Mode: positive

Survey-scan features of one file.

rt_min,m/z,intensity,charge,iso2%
13.01,243.890,3.4e1,-,-
13.01,424.341,5.1e0,-,-
13.01,111.880,4.1e0,-,-
13.01,111.595,3.0e0,-,-
13.01,186.983,2.9e1,-,-
13.01,111.973,1.3e1,-,-
13.01,282.907,9.1e0,-,-
13.01,101.074,8.8e0,-,-
13.01,149.989,6.1e0,-,-
13.01,1697.551,2.0e0,-,-
13.02,245.884,1.5e1,-,-
13.02,130.970,9.1e0,-,-
13.02,102.095,3.0e0,-,-
13.03,140.993,3.6e1,-,-
13.03,140.956,1.7e1,-,-
13.03,101.008,9.1e0,-,-
13.03,112.954,5.1e0,-,-
13.03,103.967,4.1e0,-,-
13.03,111.773,3.6e0,-,-
13.04,163.987,6.1e0,-,-
13.04,112.342,3.0e0,-,-
13.05,117.961,1.2e1,-,-
13.05,146.980,1.1e1,-,-
13.05,151.988,5.1e0,-,-
13.06,114.018,1.0e1,-,-
13.07,110.017,3.3e1,-,-
13.07,112.518,2.9e1,-,-
13.07,117.967,1.0e1,-,-
13.07,102.506,4.1e0,-,-
13.08,101.072,1.7e1,-,-
13.09,145.956,1.9e1,-,-
13.09,182.191,6.1e0,-,-
13.09,203.003,3.0e0,-,-
13.10,102.032,4.1e0,-,-
13.10,167.989,4.1e0,-,-
13.10,207.011,3.0e0,-,-
13.11,112.970,7.8e0,-,-
13.12,144.986,1.5e1,-,-
13.12,158.007,8.1e0,-,-
13.12,873.520,4.8e0,-,-
13.12,109.019,4.1e0,-,-
13.12,111.482,3.0e0,-,-
13.12,115.968,2.7e1,-,-
13.12,152.990,4.6e0,-,-
13.12,679.477,4.1e0,-,-
13.12,114.963,3.0e0,-,-
13.13,178.989,1.2e1,-,-
13.13,288.912,3.0e0,-,-
13.13,607.682,3.0e0,-,-
13.14,128.954,1.6e1,-,-
13.14,242.894,8.8e0,-,-
13.15,140.957,1.6e1,-,-
13.16,144.984,1.1e1,-,-
13.16,200.975,3.1e0,-,-
13.16,507.320,3.0e0,-,-
13.17,101.959,4.1e0,-,-
13.17,102.511,3.0e0,-,-
13.18,126.969,8.1e0,-,-
13.18,124.961,7.1e0,-,-
13.18,161.970,5.1e0,-,-
13.19,223.991,2.8e1,-,-
13.19,354.946,6.1e0,-,-
13.19,153.002,3.0e0,-,-
13.20,337.280,1.7e1,-,-
13.20,213.895,8.1e0,-,-
13.20,108.965,7.1e0,-,-
13.20,177.006,3.0e0,-,-
13.21,115.965,2.6e1,-,-
13.21,145.955,2.6e1,-,-
13.21,101.072,1.8e1,-,-
13.21,146.990,7.1e0,-,-
13.22,113.963,2.7e1,-,-
13.22,117.966,1.7e1,-,-
13.22,570.443,8.1e0,-,-
13.22,368.299,4.1e0,-,-
13.23,100.014,1.9e1,-,-
13.23,112.957,8.1e0,-,-
13.23,113.967,2.9e1,-,-
13.24,111.636,3.0e0,-,-
13.25,145.960,2.8e1,-,-
13.25,505.264,1.1e1,-,-
13.25,101.010,9.1e0,-,-
13.25,114.014,8.8e0,-,-
13.25,163.991,8.1e0,-,-
13.25,110.520,6.3e0,-,-
13.25,417.250,4.1e0,-,-
13.26,288.904,4.1e0,-,-
13.27,282.914,1.1e1,-,-
13.28,539.200,2.7e1,-,-
13.28,241.887,2.9e1,-,-
13.28,112.090,4.1e0,-,-
13.29,130.968,1.0e1,-,-
13.29,111.978,1.0e1,-,-
13.29,149.023,8.4e0,-,-
13.29,271.090,5.1e0,-,-
13.29,263.242,3.0e0,-,-
13.30,447.251,3.4e1,-,-
13.30,290.611,1.2e1,-,-
13.30,125.972,9.1e0,-,-
13.31,505.253,1.5e1,-,-
13.31,274.871,1.1e1,-,-
13.31,181.986,5.1e0,-,-
13.31,160.975,4.1e0,-,-
13.32,302.976,1.8e1,-,-
13.33,140.949,1.3e1,-,-
13.33,144.988,1.0e1,-,-
13.34,224.990,5.1e0,-,-
13.34,685.144,4.1e0,-,-
13.34,223.992,3.1e1,-,-
13.34,117.962,1.3e1,-,-
13.34,313.905,9.1e0,-,-
13.35,114.016,1.2e1,-,-
13.35,101.005,7.7e0,-,-
13.36,154.963,2.0e1,-,-
13.36,108.959,5.1e0,-,-
13.37,284.913,1.8e1,-,-
13.38,385.293,2.0e0,-,-
13.39,302.985,1.6e1,-,-
13.39,102.130,6.1e0,-,-
13.40,505.249,1.6e1,-,-
13.40,169.983,5.1e0,-,-
13.40,188.977,5.1e0,-,-
13.40,102.505,5.0e0,-,-
13.40,510.500,3.0e0,-,-
13.41,113.966,3.0e1,-,-
13.41,531.406,6.1e0,-,-
13.42,137.968,1.4e1,-,-
13.43,112.963,5.1e0,-,-
13.43,254.912,5.1e0,-,-
13.43,927.270,4.1e0,-,-
13.44,114.011,1.4e1,-,-
13.45,100.956,9.1e0,-,-
13.45,182.190,6.4e0,-,-
13.45,487.364,8.1e0,-,-
13.47,154.970,2.7e1,-,-
13.47,128.951,1.6e1,-,-
13.48,505.257,2.0e1,-,-
13.48,421.344,4.1e0,-,-
13.49,290.609,9.1e0,-,-
13.49,259.902,3.0e0,-,-
13.50,130.968,6.1e0,-,-
13.50,149.994,5.1e0,-,-
13.50,181.982,4.1e0,-,-
13.51,215.896,3.0e0,-,-
13.52,165.991,2.0e1,-,-
13.53,158.964,3.3e1,-,-
13.54,102.123,9.1e0,-,-
13.54,639.141,9.1e0,-,-
13.54,271.094,8.8e0,-,-
13.55,284.910,1.7e1,-,-
13.56,153.965,1.2e1,-,-
13.56,137.964,1.1e1,-,-
13.56,101.510,1.1e1,-,-
13.56,113.964,2.5e1,-,-
13.56,112.973,7.7e0,-,-
13.57,223.989,2.5e1,-,-
13.57,114.019,1.3e1,-,-
13.58,337.282,1.3e1,-,-
13.58,131.530,5.1e0,-,-
13.59,100.956,7.3e0,-,-
13.60,417.257,9.1e0,-,-
13.60,169.982,6.1e0,-,-
13.61,113.967,2.8e1,-,-
13.61,137.968,1.7e1,-,-
13.63,100.014,1.8e1,-,-
13.63,443.336,8.1e0,-,-
13.63,100.961,6.1e0,-,-
13.65,241.889,3.1e1,-,-
13.65,117.964,1.4e1,-,-
13.65,102.132,6.1e0,-,-
13.66,154.965,1.8e1,-,-
13.66,140.477,3.0e0,-,-
13.67,161.988,6.0e0,-,-
13.69,145.955,2.4e1,-,-
13.69,144.977,1.3e1,-,-
13.69,149.027,8.6e0,-,-
13.70,447.242,2.3e1,-,-
13.71,158.963,3.2e1,-,-
13.72,163.993,6.1e0,-,-
13.73,112.965,1.1e1,-,-
13.73,128.953,9.1e0,-,-
13.74,101.009,9.0e0,-,-
13.75,142.989,2.1e1,-,-
13.75,541.198,5.1e0,-,-
13.76,130.967,1.0e1,-,-
13.76,313.916,9.1e0,-,-
13.76,274.908,6.9e0,-,-
13.77,284.915,2.5e1,-,-
13.77,125.964,8.1e0,-,-
13.77,429.330,6.1e0,-,-
13.78,154.972,2.8e1,-,-
13.78,438.389,1.0e1,-,-
13.78,113.962,2.9e1,-,-
13.78,183.962,8.1e0,-,-
13.78,146.980,7.1e0,-,-
13.80,195.998,1.4e1,-,-
13.80,128.949,1.0e1,-,-
13.81,137.969,1.3e1,-,-
13.82,115.967,2.7e1,-,-
13.82,101.007,1.0e1,-,-
13.83,101.507,1.5e1,-,-
13.84,154.967,2.3e1,-,-
13.84,144.984,1.4e1,-,-
13.84,440.416,3.0e0,-,-
13.85,256.918,1.2e1,-,-
13.85,140.960,1.2e1,-,-
13.85,128.946,7.1e0,-,-
13.85,641.502,4.1e0,-,-
13.86,142.990,2.1e1,-,-
13.86,147.953,5.1e0,-,-
13.86,102.028,4.1e0,-,-
13.86,111.766,3.9e0,-,-
13.87,113.968,2.7e1,-,-
13.87,751.505,5.1e0,-,-
13.88,158.961,2.9e1,-,-
13.88,286.905,1.5e1,-,-
13.88,663.462,9.4e0,-,-
13.89,125.976,1.1e1,-,-
13.89,138.982,1.3e1,-,-
13.90,178.993,9.8e0,-,-
13.90,102.130,7.1e0,-,-
13.90,163.991,7.1e0,-,-
13.91,101.069,1.6e1,-,-
13.91,394.348,6.1e0,-,-
13.92,186.983,3.6e1,-,-
13.92,144.992,1.3e1,-,-
13.93,153.952,6.7e0,-,-
13.94,145.958,2.7e1,-,-
13.94,117.963,9.1e0,-,-
13.94,540.455,6.5e0,-,-
13.94,223.991,3.4e1,-,-
13.94,146.990,6.0e0,-,-
13.95,110.019,3.4e1,-,-
13.95,182.187,4.1e0,-,-
13.96,141.960,3.4e1,-,-
13.96,109.518,8.1e0,-,-
13.99,223.070,6.1e0,-,-
14.00,165.985,1.6e1,-,-
14.00,570.459,1.0e1,-,-
14.01,482.434,9.1e0,-,-
14.01,111.111,5.6e0,-,-
14.02,128.950,1.0e1,-,-
14.02,102.093,8.1e0,-,-
14.02,112.970,5.1e0,-,-
14.03,485.119,2.8e1,-,-
14.03,158.960,2.7e1,-,-
14.03,371.102,2.1e1,-,-
14.03,137.964,1.4e1,-,-
14.03,101.507,9.1e0,-,-
14.03,464.122,8.5e0,-,-
14.03,636.652,5.1e0,-,-
14.03,112.086,5.1e0,-,-
14.04,485.111,3.1e1,-,-
14.04,486.116,1.8e1,-,-
14.04,291.891,9.1e0,-,-
14.04,167.989,7.1e0,-,-
14.05,223.988,2.9e1,-,-
14.05,298.085,7.1e0,-,-
14.05,161.970,5.7e0,-,-
14.05,463.140,1.2e1,-,-
14.05,352.326,1.1e1,-,-
14.05,338.338,4.1e0,-,-
14.06,101.011,1.0e1,-,-
14.07,112.964,7.4e0,-,-
14.08,260.890,4.3e0,-,-
14.09,145.958,2.6e1,-,-
14.09,337.283,8.1e0,-,-
14.09,285.915,7.1e0,-,-
14.09,113.519,5.1e0,-,-
14.10,165.992,1.7e1,-,-
14.11,335.151,1.4e1,-,-
14.11,313.902,1.0e1,-,-
14.11,663.479,7.1e0,-,-
14.11,110.018,3.0e1,-,-
14.11,245.882,2.8e1,-,-
14.11,117.965,1.4e1,-,-
14.11,102.129,1.1e1,-,-
14.11,156.990,1.0e1,-,-
14.12,112.516,2.9e1,-,-
14.12,137.970,1.5e1,-,-
14.12,639.123,1.0e1,-,-
14.12,575.409,6.1e0,-,-
14.13,537.197,9.1e0,-,-
14.13,482.401,7.1e0,-,-
14.13,149.025,6.1e0,-,-
14.13,439.412,4.1e0,-,-
14.13,101.009,4.1e0,-,-
14.14,111.972,7.6e0,-,-
14.16,100.013,2.2e1,-,-
14.16,100.963,8.1e0,-,-
14.16,270.599,6.1e0,-,-
14.16,578.191,4.4e0,-,-
14.16,483.268,8.1e0,-,-
14.17,101.012,9.0e0,-,-
14.18,138.976,1.4e1,-,-
14.19,570.461,1.4e1,-,-
14.19,125.969,7.1e0,-,-
14.19,178.995,6.1e0,-,-
14.20,137.966,1.2e1,-,-
14.20,183.961,1.1e1,-,-
14.20,101.505,1.0e1,-,-
14.20,127.969,8.1e0,-,-
14.20,158.007,3.0e0,-,-
14.21,244.882,8.1e0,-,-
14.21,114.021,7.1e0,-,-
14.22,165.990,2.3e1,-,-
14.22,711.468,2.0e1,-,-
14.22,154.970,1.4e1,-,-
14.22,144.986,1.3e1,-,-
14.22,102.090,5.8e0,-,-
14.23,113.019,2.7e1,-,-
14.23,505.255,2.4e1,-,-
14.23,158.964,1.8e1,-,-
14.23,128.953,9.1e0,-,-
14.23,663.450,9.1e0,-,-
14.23,182.196,7.1e0,-,-
14.24,532.421,2.1e1,-,-
14.24,483.274,1.2e1,-,-
14.24,408.354,7.1e0,-,-
14.25,286.916,1.8e1,-,-
14.25,188.984,7.0e0,-,-
14.26,728.498,8.1e0,-,-
14.26,496.427,5.1e0,-,-
14.26,630.613,5.1e0,-,-
14.27,241.891,2.6e1,-,-
14.27,100.011,2.3e1,-,-
14.27,111.577,4.5e0,-,-
14.27,223.991,3.2e1,-,-
14.27,311.260,3.1e1,-,-
14.28,154.971,1.5e1,-,-
14.29,284.913,2.7e1,-,-
14.29,487.365,1.4e1,-,-
14.31,101.074,2.3e1,-,-
14.31,102.508,8.1e0,-,-
14.31,160.985,7.1e0,-,-
14.31,101.506,7.1e0,-,-
14.33,113.964,1.8e1,-,-
14.33,102.130,1.0e1,-,-
14.33,101.009,1.1e1,-,-
14.33,114.016,9.7e0,-,-
14.34,102.124,1.3e1,-,-
14.35,158.963,1.8e1,-,-
14.35,548.552,5.1e0,-,-
14.36,448.255,2.1e1,-,-
14.37,186.982,3.6e1,-,-
14.37,110.019,2.6e1,-,-
14.37,290.614,7.1e0,-,-
14.38,115.964,2.9e1,-,-
14.38,145.961,2.3e1,-,-
14.38,156.990,1.5e1,-,-
14.38,540.210,9.1e0,-,-
14.40,115.969,2.4e1,-,-
14.40,244.892,1.2e1,-,-
14.40,153.986,6.1e0,-,-
14.41,505.259,1.8e1,-,-
14.41,610.641,5.1e0,-,-
14.42,161.978,9.7e0,-,-
14.43,100.014,2.4e1,-,-
14.43,539.190,2.7e1,-,-
14.43,286.906,1.6e1,-,-
14.45,466.267,1.8e1,-,-
14.45,338.341,1.5e1,-,-
14.45,101.507,1.0e1,-,-
14.45,624.657,7.1e0,-,-
14.45,113.516,6.1e0,-,-
14.46,101.074,2.5e1,-,-
14.46,125.973,9.8e0,-,-
14.47,138.979,1.4e1,-,-
14.47,554.562,1.4e1,-,-
14.47,137.967,1.4e1,-,-
14.47,526.539,5.9e0,-,-
14.48,172.995,6.1e0,-,-
14.48,422.376,6.1e0,-,-
14.49,158.967,1.5e1,-,-
14.49,144.982,1.5e1,-,-
14.49,313.912,1.0e1,-,-
14.50,115.966,2.5e1,-,-
14.50,141.958,2.4e1,-,-
14.50,524.509,5.1e0,-,-
14.50,565.561,4.1e0,-,-
14.51,311.262,2.0e1,-,-
14.51,114.013,6.1e0,-,-
14.53,284.915,3.4e1,-,-
14.53,548.511,8.8e0,-,-
14.53,628.508,5.1e0,-,-
14.54,156.992,1.2e1,-,-
14.54,140.954,1.0e1,-,-
14.54,241.883,2.1e1,-,-
14.54,144.987,1.8e1,-,-
14.54,302.977,1.6e1,-,-
14.54,100.958,1.0e1,-,-
14.54,562.523,4.1e0,-,-
14.55,244.882,1.2e1,-,-
14.55,483.281,4.4e0,-,-
14.56,195.997,6.1e0,-,-
14.57,158.963,1.6e1,-,-
14.57,102.129,1.1e1,-,-
14.57,101.509,1.0e1,-,-
14.57,257.268,5.1e0,-,-
14.57,101.966,4.8e0,-,-
